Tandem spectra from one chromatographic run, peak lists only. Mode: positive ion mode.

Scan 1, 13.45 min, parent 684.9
top [> 50 %]: 428.8
high [20–50 %]: 429.8
mid [5–20 %]: 354.7	358.6	359.5	460.4

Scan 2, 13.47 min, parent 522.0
top [> 50 %]: 409.6
high [20–50 %]: 395.4
mid [5–20 %]: 365.5
low [≤ 5 %]: 521.9

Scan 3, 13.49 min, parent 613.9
top [> 50 %]: 357.8	358.8	595.8	614.1
high [20–50 %]: 300.7	356.1	372.8	441.5	557.2	579.6

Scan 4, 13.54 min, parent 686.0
top [> 50 %]: 428.8	429.9	430.8
high [20–50 %]: 358.4	360.5
mid [5–20 %]: 354.8	356.1	356.9	359.5	462.5

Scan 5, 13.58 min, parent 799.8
top [> 50 %]: 578.8	604.9
high [20–50 %]: 314.6	426.5	539.1	591.4	686.7	738.8	790.1
mid [5–20 %]: 716.1

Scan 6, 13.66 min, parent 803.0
top [> 50 %]: 430.4	617.5	672.1	690.4
high [20–50 %]: 412.9	467.8	574.7	582.1	631.0	802.9

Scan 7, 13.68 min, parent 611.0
top [> 50 %]: 355.8
high [20–50 %]: 354.8
mid [5–20 %]: 284.7	285.6	298.1	299.3	371.8	386.4	387.4
low [≤ 5 %]: 239.4

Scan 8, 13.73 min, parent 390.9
top [> 50 %]: 148.9	166.6	278.7
high [20–50 %]: 260.3
mid [5–20 %]: 162.9	277.9

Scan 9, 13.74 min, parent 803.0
top [> 50 %]: 599.9	642.3	645.7	689.9	739.8
high [20–50 %]: 359.3	454.1	472.1	629.3	785.2

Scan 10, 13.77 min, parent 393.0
top [> 50 %]: 148.9	149.9	279.7
high [20–50 %]: 166.6	167.6	260.4	261.4	278.6	280.6
mid [5–20 %]: 150.8

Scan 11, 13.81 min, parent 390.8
top [> 50 %]: 148.9	166.7	278.6
high [20–50 %]: 260.4
mid [5–20 %]: 112.5	162.8
low [≤ 5 %]: 180.5

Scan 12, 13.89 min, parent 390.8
top [> 50 %]: 148.9	166.6	278.6
high [20–50 %]: 260.4
low [≤ 5 %]: 162.9	259.3

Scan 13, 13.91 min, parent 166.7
top [> 50 %]: 148.9	166.9
mid [5–20 %]: 119.8	120.8	138.8	148.1
low [≤ 5 %]: 149.7	165.0

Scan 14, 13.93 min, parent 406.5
top [> 50 %]: 278.4	388.2	389.0	406.1
high [20–50 %]: 163.0	196.8	209.9	279.6	292.5	322.3

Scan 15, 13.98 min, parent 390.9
top [> 50 %]: 148.9	166.6	278.7
high [20–50 %]: 260.3
mid [5–20 %]: 277.9
low [≤ 5 %]: 162.9	180.6

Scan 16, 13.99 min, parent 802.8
top [> 50 %]: 544.6	642.2	667.0	689.8	743.2	749.2	784.2	792.9
high [20–50 %]: 621.2	672.9

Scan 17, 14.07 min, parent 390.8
top [> 50 %]: 148.9	166.6	278.7
high [20–50 %]: 260.4
low [≤ 5 %]: 162.9	180.7

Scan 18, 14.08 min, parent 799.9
top [> 50 %]: 559.3
high [20–50 %]: 412.4	640.2
mid [5–20 %]: 440.5	590.5	715.9	769.0
low [≤ 5 %]: 799.9

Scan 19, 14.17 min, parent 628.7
top [> 50 %]: 425.8	539.8	565.9	592.2	596.5
high [20–50 %]: 356.7	359.7	397.8	611.0

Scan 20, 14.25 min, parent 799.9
top [> 50 %]: 567.5	732.3	755.1
high [20–50 %]: 685.2	737.8	739.0
low [≤ 5 %]: 686.2

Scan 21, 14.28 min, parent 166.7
top [> 50 %]: 148.8	166.9
mid [5–20 %]: 120.9	138.9
low [≤ 5 %]: 78.6	85.9	106.8	120.0	149.9	162.7

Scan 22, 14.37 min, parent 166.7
top [> 50 %]: 148.8	166.9
mid [5–20 %]: 119.9	121.1	138.8	165.0
low [≤ 5 %]: 72.0	149.7	163.0

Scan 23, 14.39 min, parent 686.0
top [> 50 %]: 428.8	429.7
high [20–50 %]: 430.8
mid [5–20 %]: 354.7	355.9	358.5	359.6	445.8	461.5
low [≤ 5 %]: 667.4

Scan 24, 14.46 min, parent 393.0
top [> 50 %]: 148.9	149.9	261.4	278.7	279.7
high [20–50 %]: 150.9	166.7	167.6	260.2	280.6

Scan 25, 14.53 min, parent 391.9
top [> 50 %]: 148.9	278.6
high [20–50 %]: 166.6	260.6
mid [5–20 %]: 259.9

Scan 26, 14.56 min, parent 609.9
top [> 50 %]: 354.8
high [20–50 %]: 298.6
mid [5–20 %]: 238.3	284.8	370.7	385.8	386.4	414.7	488.7
low [≤ 5 %]: 372.5

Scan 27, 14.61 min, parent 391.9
top [> 50 %]: 148.9	278.6
high [20–50 %]: 166.6	260.3
low [≤ 5 %]: 112.5

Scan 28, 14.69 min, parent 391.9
top [> 50 %]: 148.9	260.4	278.7
high [20–50 %]: 166.6
mid [5–20 %]: 112.5	259.2	278.0

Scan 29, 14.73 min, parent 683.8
top [> 50 %]: 428.8
high [20–50 %]: 358.3
mid [5–20 %]: 284.7	354.8	460.2	666.4
low [≤ 5 %]: 428.1

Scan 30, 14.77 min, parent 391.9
top [> 50 %]: 148.9	260.4	278.6
high [20–50 %]: 166.7
mid [5–20 %]: 112.6	259.4

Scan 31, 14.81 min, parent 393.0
top [> 50 %]: 148.9	279.7
high [20–50 %]: 149.9	166.6	260.0	261.4	278.6
mid [5–20 %]: 167.7	260.7	280.6

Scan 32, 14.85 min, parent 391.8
top [> 50 %]: 148.9	260.3	278.6
high [20–50 %]: 166.7
mid [5–20 %]: 112.4

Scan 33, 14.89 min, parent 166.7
top [> 50 %]: 166.9
high [20–50 %]: 148.8
mid [5–20 %]: 120.0	120.9	138.7	149.7
low [≤ 5 %]: 88.4	108.9	147.8

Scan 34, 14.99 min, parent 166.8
top [> 50 %]: 166.9
high [20–50 %]: 148.8
mid [5–20 %]: 119.8	120.7
low [≤ 5 %]: 106.8	108.8	122.9	138.8	149.8	162.9

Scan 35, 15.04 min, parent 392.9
top [> 50 %]: 148.8	278.7	279.7
high [20–50 %]: 149.9	166.7	261.4
mid [5–20 %]: 167.7	259.9	260.6	280.7

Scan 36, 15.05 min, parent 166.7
top [> 50 %]: 148.8	166.9
mid [5–20 %]: 119.8	139.1	165.0
low [≤ 5 %]: 121.0	122.8	148.2

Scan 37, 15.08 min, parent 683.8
top [> 50 %]: 428.7
high [20–50 %]: 358.4
mid [5–20 %]: 224.4	357.4	370.9	446.6	460.1	572.0
low [≤ 5 %]: 268.7

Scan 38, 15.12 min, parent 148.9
top [> 50 %]: 148.9
mid [5–20 %]: 85.8
low [≤ 5 %]: 99.8	104.6	107.7	120.0	120.7	121.9	130.6	133.2

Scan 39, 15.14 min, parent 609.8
top [> 50 %]: 354.7
mid [5–20 %]: 238.7	268.7	284.5	298.7	312.5	370.8	372.3	386.4	536.8

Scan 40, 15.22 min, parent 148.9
top [> 50 %]: 148.9
mid [5–20 %]: 85.7
low [≤ 5 %]: 100.6	122.1	129.8	132.1	132.8	134.7

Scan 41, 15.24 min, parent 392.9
top [> 50 %]: 148.9	149.9	279.7
high [20–50 %]: 166.6	261.4	278.8
mid [5–20 %]: 167.7	260.3	278.2	280.6

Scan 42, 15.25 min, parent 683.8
top [> 50 %]: 358.5	428.7
mid [5–20 %]: 226.3	354.6	372.5	446.3	460.4	613.9	623.9
low [≤ 5 %]: 666.6

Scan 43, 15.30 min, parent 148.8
top [> 50 %]: 148.9
mid [5–20 %]: 85.7	100.7
low [≤ 5 %]: 71.0	99.9	121.0	129.7	130.6

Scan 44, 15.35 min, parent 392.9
top [> 50 %]: 148.9	278.7	279.7
high [20–50 %]: 149.9	166.6	260.3	261.5
mid [5–20 %]: 167.6	258.7	280.6

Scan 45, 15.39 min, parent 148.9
top [> 50 %]: 148.9
mid [5–20 %]: 85.7	100.6
low [≤ 5 %]: 92.7	99.6	120.8	122.1	129.9	132.5	134.9

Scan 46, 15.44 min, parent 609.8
top [> 50 %]: 354.7
high [20–50 %]: 386.5
mid [5–20 %]: 238.6	284.5	298.0	298.6	371.9	488.7	508.9	576.5

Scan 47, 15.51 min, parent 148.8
top [> 50 %]: 148.9
mid [5–20 %]: 100.6
low [≤ 5 %]: 85.9	105.3	114.1	120.9	121.9	130.9	131.9	134.5

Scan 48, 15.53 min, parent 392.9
top [> 50 %]: 148.9	278.8	279.7
high [20–50 %]: 149.9	166.7	167.6	260.6	261.4
mid [5–20 %]: 112.5	280.8

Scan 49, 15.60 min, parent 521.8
top [> 50 %]: 409.7
mid [5–20 %]: 296.6	297.5	351.3	365.6	395.4	521.7
low [≤ 5 %]: 352.6	408.8

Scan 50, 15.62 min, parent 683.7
top [> 50 %]: 428.6
high [20–50 %]: 354.7	488.9
mid [5–20 %]: 358.0	460.0	464.0	469.4	505.5	517.8	558.2

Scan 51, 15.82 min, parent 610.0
top [> 50 %]: 354.6
high [20–50 %]: 284.5	386.5
mid [5–20 %]: 238.4	298.6	370.9	372.2	489.1	576.7
low [≤ 5 %]: 206.7

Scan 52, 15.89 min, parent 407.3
top [> 50 %]: 278.8	389.0	407.0
high [20–50 %]: 149.0	181.7	260.5	292.0	294.5
mid [5–20 %]: 166.8	295.8

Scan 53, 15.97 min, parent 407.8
top [> 50 %]: 391.0	408.1
high [20–50 %]: 148.7	278.8	294.8	345.9	376.4	388.9	392.2
mid [5–20 %]: 346.7

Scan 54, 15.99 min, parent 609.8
top [> 50 %]: 354.8
high [20–50 %]: 284.7	386.3
mid [5–20 %]: 238.4	282.8	298.5	372.4	385.0	497.4	609.9

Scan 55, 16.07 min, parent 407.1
top [> 50 %]: 278.7	388.6	407.0
high [20–50 %]: 166.6	180.8	334.7	362.4	378.2
mid [5–20 %]: 162.8	392.7

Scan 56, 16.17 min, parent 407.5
top [> 50 %]: 278.6	388.8	407.1
high [20–50 %]: 148.9	166.1	166.8
mid [5–20 %]: 300.8	335.9	370.7	393.3

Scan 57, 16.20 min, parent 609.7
top [> 50 %]: 354.7
high [20–50 %]: 284.4	386.4	565.4
mid [5–20 %]: 238.2	266.7	432.7	481.4	592.6	610.0

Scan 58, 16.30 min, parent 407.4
top [> 50 %]: 278.6	407.6
high [20–50 %]: 148.7	276.6	280.6	303.6	324.8	379.8	389.9	400.2

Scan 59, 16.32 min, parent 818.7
top [> 50 %]: 429.9	576.2	706.1	771.8	793.8
high [20–50 %]: 417.3	562.4	704.3	818.8
mid [5–20 %]: 573.7

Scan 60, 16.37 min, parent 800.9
top [> 50 %]: 413.2	686.1	783.6	801.2
high [20–50 %]: 265.9	301.2	436.1	670.9	756.6	782.4

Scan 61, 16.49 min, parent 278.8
top [> 50 %]: 166.6
high [20–50 %]: 278.9
mid [5–20 %]: 148.9	260.6
low [≤ 5 %]: 162.9

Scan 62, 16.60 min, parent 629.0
top [> 50 %]: 513.9	537.0	599.1	629.1
high [20–50 %]: 356.9	382.7	383.4	414.8	433.2	610.9

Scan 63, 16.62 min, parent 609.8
top [> 50 %]: 354.8
high [20–50 %]: 386.3
mid [5–20 %]: 238.5	268.8	284.5	307.2	314.7	385.2	496.5	609.8

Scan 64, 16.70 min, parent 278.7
top [> 50 %]: 148.9	166.7
high [20–50 %]: 278.9
mid [5–20 %]: 120.9	204.3	218.9	260.8

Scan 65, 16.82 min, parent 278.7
top [> 50 %]: 166.6
high [20–50 %]: 148.7	279.1
mid [5–20 %]: 260.5

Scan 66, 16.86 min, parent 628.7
top [> 50 %]: 415.0	501.5	565.8	610.8
high [20–50 %]: 444.9
mid [5–20 %]: 469.8	592.7

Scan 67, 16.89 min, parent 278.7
top [> 50 %]: 166.6	278.9
high [20–50 %]: 148.9
mid [5–20 %]: 259.4	260.3
low [≤ 5 %]: 121.8	222.6

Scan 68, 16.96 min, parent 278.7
top [> 50 %]: 166.5	279.0
high [20–50 %]: 148.7
mid [5–20 %]: 163.0	204.6	209.0	220.7	236.9	241.7	259.4

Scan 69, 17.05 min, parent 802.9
top [> 50 %]: 591.3	645.6	646.6	708.9
high [20–50 %]: 412.9	504.7	614.0	730.2	770.1
mid [5–20 %]: 713.9

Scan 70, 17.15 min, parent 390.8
top [> 50 %]: 148.9	278.6
high [20–50 %]: 166.6	260.4
mid [5–20 %]: 112.6	162.9	180.6

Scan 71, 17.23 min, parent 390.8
top [> 50 %]: 148.9	166.6	278.6
high [20–50 %]: 260.5
mid [5–20 %]: 180.7
low [≤ 5 %]: 112.6	162.9

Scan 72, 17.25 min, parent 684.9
top [> 50 %]: 428.7
high [20–50 %]: 429.8
mid [5–20 %]: 284.6	355.0	358.4	359.4	373.3	461.0	684.7
low [≤ 5 %]: 314.6

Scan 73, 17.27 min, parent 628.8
top [> 50 %]: 501.0	515.7	572.6	593.9	610.1
high [20–50 %]: 415.0	597.1

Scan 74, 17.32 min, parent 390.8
top [> 50 %]: 148.9	166.6	278.6
high [20–50 %]: 260.4
mid [5–20 %]: 162.9	180.6
low [≤ 5 %]: 259.6

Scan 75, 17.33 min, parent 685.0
top [> 50 %]: 428.8	429.8
high [20–50 %]: 358.4	461.2
mid [5–20 %]: 354.8	355.9	359.4
low [≤ 5 %]: 284.7	373.4	460.0

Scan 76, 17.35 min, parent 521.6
top [> 50 %]: 409.6
mid [5–20 %]: 239.4	297.1	300.4	319.6	351.3	382.3	395.6	504.8	505.7

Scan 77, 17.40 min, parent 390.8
top [> 50 %]: 148.9	278.6
high [20–50 %]: 166.7
mid [5–20 %]: 162.9	180.6	260.4
low [≤ 5 %]: 112.5	259.6

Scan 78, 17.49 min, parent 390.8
top [> 50 %]: 148.9	278.6
high [20–50 %]: 166.7
mid [5–20 %]: 162.9	180.6	260.5

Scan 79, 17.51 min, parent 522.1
top [> 50 %]: 409.6
mid [5–20 %]: 230.4	297.2	298.5	351.1	365.4	395.2	522.2
low [≤ 5 %]: 222.7	507.1

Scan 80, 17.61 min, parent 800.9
top [> 50 %]: 642.1	782.1	800.8

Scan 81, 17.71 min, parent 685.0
top [> 50 %]: 428.7	429.8
high [20–50 %]: 358.1
mid [5–20 %]: 354.8	355.7	359.4	371.6	386.5	460.6	461.4

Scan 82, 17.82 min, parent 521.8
top [> 50 %]: 409.7
mid [5–20 %]: 297.5	298.5	300.6	351.5	395.6	408.8	522.0
low [≤ 5 %]: 332.0	365.9

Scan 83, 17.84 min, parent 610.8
top [> 50 %]: 354.7	355.8
mid [5–20 %]: 280.7	284.5	296.8	298.2	372.2	385.4	387.7	592.5

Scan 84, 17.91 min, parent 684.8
top [> 50 %]: 428.7
high [20–50 %]: 429.8
mid [5–20 %]: 298.6	358.5	359.5	460.7
low [≤ 5 %]: 311.2	354.8

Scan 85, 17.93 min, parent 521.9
top [> 50 %]: 409.5
high [20–50 %]: 395.7
mid [5–20 %]: 350.7	351.4
low [≤ 5 %]: 221.5	239.1	253.5	427.2

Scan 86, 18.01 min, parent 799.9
top [> 50 %]: 356.9	405.0	738.0	762.6
high [20–50 %]: 582.1	767.3	770.6	780.7
mid [5–20 %]: 572.1

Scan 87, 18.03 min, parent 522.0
top [> 50 %]: 409.7
high [20–50 %]: 395.6	408.8
mid [5–20 %]: 253.6	289.8	342.0	350.9	365.3	403.0	521.8

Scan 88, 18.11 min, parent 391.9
top [> 50 %]: 148.9	278.6
high [20–50 %]: 166.6	260.4
mid [5–20 %]: 112.5

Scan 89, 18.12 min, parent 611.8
top [> 50 %]: 354.9	355.8
high [20–50 %]: 371.9	373.5	386.4	593.6
mid [5–20 %]: 238.5	284.8	299.4	387.5

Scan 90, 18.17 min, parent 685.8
top [> 50 %]: 429.8	430.7
high [20–50 %]: 428.7
mid [5–20 %]: 355.7	358.4	359.4	360.3	372.9	386.7	460.2

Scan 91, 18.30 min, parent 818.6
top [> 50 %]: 589.3	773.8	786.2	789.0
high [20–50 %]: 644.1	799.4
mid [5–20 %]: 816.9

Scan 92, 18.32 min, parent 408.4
top [> 50 %]: 408.0
high [20–50 %]: 242.8	279.8	389.4	390.9
mid [5–20 %]: 150.0	166.5	263.9	265.4	323.6

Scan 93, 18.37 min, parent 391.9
top [> 50 %]: 148.9	278.6
high [20–50 %]: 166.6	260.3
mid [5–20 %]: 162.9
low [≤ 5 %]: 112.4

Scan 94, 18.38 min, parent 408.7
top [> 50 %]: 166.5	390.0
high [20–50 %]: 148.9	212.9	252.9	276.9	279.7	306.8	312.7	332.8

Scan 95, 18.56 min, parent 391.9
top [> 50 %]: 148.9	260.4	278.6
high [20–50 %]: 166.7
mid [5–20 %]: 112.7	162.9

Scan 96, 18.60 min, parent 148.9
top [> 50 %]: 148.9
mid [5–20 %]: 85.8	100.6
low [≤ 5 %]: 104.7	120.9	121.7	132.8	135.0

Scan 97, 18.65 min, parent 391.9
top [> 50 %]: 148.9	278.6
high [20–50 %]: 166.7	260.4
mid [5–20 %]: 259.4
low [≤ 5 %]: 180.7

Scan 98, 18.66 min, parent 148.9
top [> 50 %]: 148.9
mid [5–20 %]: 85.8	130.5
low [≤ 5 %]: 72.6	100.0	104.9	129.0	132.6	135.0

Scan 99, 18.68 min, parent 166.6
top [> 50 %]: 148.8	166.9
high [20–50 %]: 119.8
mid [5–20 %]: 110.6	120.8	138.7
low [≤ 5 %]: 95.6	149.7

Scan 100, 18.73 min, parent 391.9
top [> 50 %]: 148.9	278.6
high [20–50 %]: 166.7	260.4
mid [5–20 %]: 162.9	180.6	259.5

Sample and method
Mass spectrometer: LCQ Advantage
Preparation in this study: Culture extracts fractionated into seven fractions (A-G), each run in triplicate; LC-MS/MS on an LCQ Advantage ion trap.
Run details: treatment: taurolithocholic acid (TLCA); run type: medium control
Study: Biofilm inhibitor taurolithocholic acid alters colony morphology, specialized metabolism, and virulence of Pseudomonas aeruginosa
